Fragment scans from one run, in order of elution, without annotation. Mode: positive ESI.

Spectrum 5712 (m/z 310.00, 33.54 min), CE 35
- abundant, > 25 %: 309.66
- low abundance, ≤ 5 %: 263.71 267.62 268.71 281.79 289.16 291.87 293.02

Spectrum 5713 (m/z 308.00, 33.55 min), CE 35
- abundant, > 25 %: 307.67
- low abundance, ≤ 5 %: 265.71

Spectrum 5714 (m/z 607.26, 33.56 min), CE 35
- abundant, > 25 %: 607.06

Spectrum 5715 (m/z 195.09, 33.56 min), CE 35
- abundant, > 25 %: 194.74
- low abundance, ≤ 5 %: 110.86 113.00 135.86 137.06 151.01 152.81 167.13

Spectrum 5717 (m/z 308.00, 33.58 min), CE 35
- abundant, > 25 %: 307.62
- low abundance, ≤ 5 %: 265.72 266.85 279.82 280.87 289.33 290.06 290.96

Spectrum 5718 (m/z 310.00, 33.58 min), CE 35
- abundant, > 25 %: 309.65
- low abundance, ≤ 5 %: 250.80 267.74 268.81 273.98 281.83 283.72 291.87 292.80

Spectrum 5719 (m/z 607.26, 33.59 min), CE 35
- abundant, > 25 %: 607.05

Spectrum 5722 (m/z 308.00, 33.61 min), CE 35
- abundant, > 25 %: 307.71
- low abundance, ≤ 5 %: 265.71

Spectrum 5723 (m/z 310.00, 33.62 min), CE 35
- abundant, > 25 %: 309.69
- low abundance, ≤ 5 %: 267.65

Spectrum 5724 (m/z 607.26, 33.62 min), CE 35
- abundant, > 25 %: 606.98

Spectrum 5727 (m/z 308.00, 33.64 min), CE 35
- abundant, > 25 %: 307.69
- low abundance, ≤ 5 %: 265.73

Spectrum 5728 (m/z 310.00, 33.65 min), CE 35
- abundant, > 25 %: 309.68
- low abundance, ≤ 5 %: 267.69

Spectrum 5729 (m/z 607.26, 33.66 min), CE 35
- abundant, > 25 %: 606.98

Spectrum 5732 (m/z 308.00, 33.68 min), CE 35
- abundant, > 25 %: 307.67
- low abundance, ≤ 5 %: 265.67

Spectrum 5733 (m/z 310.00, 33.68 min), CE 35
- abundant, > 25 %: 309.65
- low abundance, ≤ 5 %: 267.61 281.92 290.90 291.82 292.88

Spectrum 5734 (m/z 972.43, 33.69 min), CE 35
- abundant, > 25 %: 478.47 490.99 496.02 496.70 508.86 514.29 526.72 622.50 640.38 658.49 676.30
- less abundant, 5–25 %: 338.60 341.24 369.02 386.73 392.54 442.44 455.00 460.31 460.91 472.83 512.79 525.93 621.46 639.57 657.71 675.56 756.77 774.87 953.80 954.73
- low abundance, ≤ 5 %: 518.17

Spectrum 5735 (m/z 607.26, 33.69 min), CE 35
- abundant, > 25 %: 607.03

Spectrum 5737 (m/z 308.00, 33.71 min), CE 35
- abundant, > 25 %: 307.68
- low abundance, ≤ 5 %: 265.64

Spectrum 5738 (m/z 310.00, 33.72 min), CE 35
- abundant, > 25 %: 309.65
- low abundance, ≤ 5 %: 253.96 263.91 267.62 268.83 281.85 291.75 292.80

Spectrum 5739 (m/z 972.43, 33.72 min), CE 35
- abundant, > 25 %: 368.99 478.63 490.89 496.54 508.99 514.46 526.63 640.42 658.42 675.83 676.59 774.37
- less abundant, 5–25 %: 314.90 321.02 333.05 338.61 351.04 362.94 386.85 460.31 460.96 472.95 477.95 495.90 508.37 512.28 513.57 604.45 622.15 622.76 657.60 756.93 936.02 954.25
- low abundance, ≤ 5 %: 374.82 392.60

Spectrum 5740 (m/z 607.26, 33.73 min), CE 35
- abundant, > 25 %: 607.02
- low abundance, ≤ 5 %: 396.14

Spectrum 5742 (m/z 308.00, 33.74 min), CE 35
- abundant, > 25 %: 307.70
- low abundance, ≤ 5 %: 265.72

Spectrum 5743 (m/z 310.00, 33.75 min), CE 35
- abundant, > 25 %: 309.65
- low abundance, ≤ 5 %: 267.71 281.83 291.76 292.88

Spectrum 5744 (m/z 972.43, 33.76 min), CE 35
- abundant, > 25 %: 478.71 490.80 496.64 509.02 526.94 640.49 658.36 676.28
- less abundant, 5–25 %: 369.09 386.99 410.37 442.70 460.24 460.86 472.99 495.96 513.79 514.50 518.37 526.22 622.68 639.82 738.66 756.81 774.04 774.83 936.24 953.71
- low abundance, ≤ 5 %: 309.40 332.86 512.90 954.51

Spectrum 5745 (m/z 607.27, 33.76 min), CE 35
- abundant, > 25 %: 607.03
- low abundance, ≤ 5 %: 396.02

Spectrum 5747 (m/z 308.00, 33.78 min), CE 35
- abundant, > 25 %: 307.67
- low abundance, ≤ 5 %: 265.62

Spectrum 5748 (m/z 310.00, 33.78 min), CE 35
- abundant, > 25 %: 309.67
- low abundance, ≤ 5 %: 267.70 291.75

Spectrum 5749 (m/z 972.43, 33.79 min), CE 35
- abundant, > 25 %: 368.98 472.90 478.53 490.94 496.10 496.76 508.97 526.78 640.48 658.35 675.76 676.49
- less abundant, 5–25 %: 278.87 338.61 344.84 387.08 460.63 512.75 514.11 514.78 525.69 604.73 621.55 622.43 756.72 774.07 774.72 792.36 936.18 953.03 953.70 954.32
- low abundance, ≤ 5 %: 364.91 508.28 518.42 594.03

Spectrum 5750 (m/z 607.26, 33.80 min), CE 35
- abundant, > 25 %: 607.06

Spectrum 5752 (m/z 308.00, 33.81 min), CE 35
- abundant, > 25 %: 307.69
- low abundance, ≤ 5 %: 265.62

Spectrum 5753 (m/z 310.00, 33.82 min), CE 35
- abundant, > 25 %: 309.65
- low abundance, ≤ 5 %: 241.80 251.86 263.75 267.63 281.21 281.86 291.71

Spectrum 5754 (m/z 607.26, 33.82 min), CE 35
- abundant, > 25 %: 607.04

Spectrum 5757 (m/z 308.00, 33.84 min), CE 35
- abundant, > 25 %: 307.68
- low abundance, ≤ 5 %: 265.66

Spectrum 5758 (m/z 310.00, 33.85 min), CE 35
- abundant, > 25 %: 309.69
- low abundance, ≤ 5 %: 267.62

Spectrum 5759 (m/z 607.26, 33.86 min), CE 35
- abundant, > 25 %: 607.01

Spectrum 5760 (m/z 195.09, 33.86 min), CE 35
- abundant, > 25 %: 194.75
- low abundance, ≤ 5 %: 148.83 152.84

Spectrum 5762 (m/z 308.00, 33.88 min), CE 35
- abundant, > 25 %: 307.71
- low abundance, ≤ 5 %: 265.65

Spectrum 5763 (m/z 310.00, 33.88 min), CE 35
- abundant, > 25 %: 309.63
- low abundance, ≤ 5 %: 267.62 268.72 281.74 291.92 292.91

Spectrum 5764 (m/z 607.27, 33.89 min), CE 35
- abundant, > 25 %: 607.05

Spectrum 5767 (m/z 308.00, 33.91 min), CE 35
- abundant, > 25 %: 307.70
- low abundance, ≤ 5 %: 265.72

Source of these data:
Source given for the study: Solanum lycopersicum
Instrument: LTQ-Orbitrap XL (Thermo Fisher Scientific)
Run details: cultivar: Micro-Tom; ecotype: Micro-Tom; tissue: fruit
Project: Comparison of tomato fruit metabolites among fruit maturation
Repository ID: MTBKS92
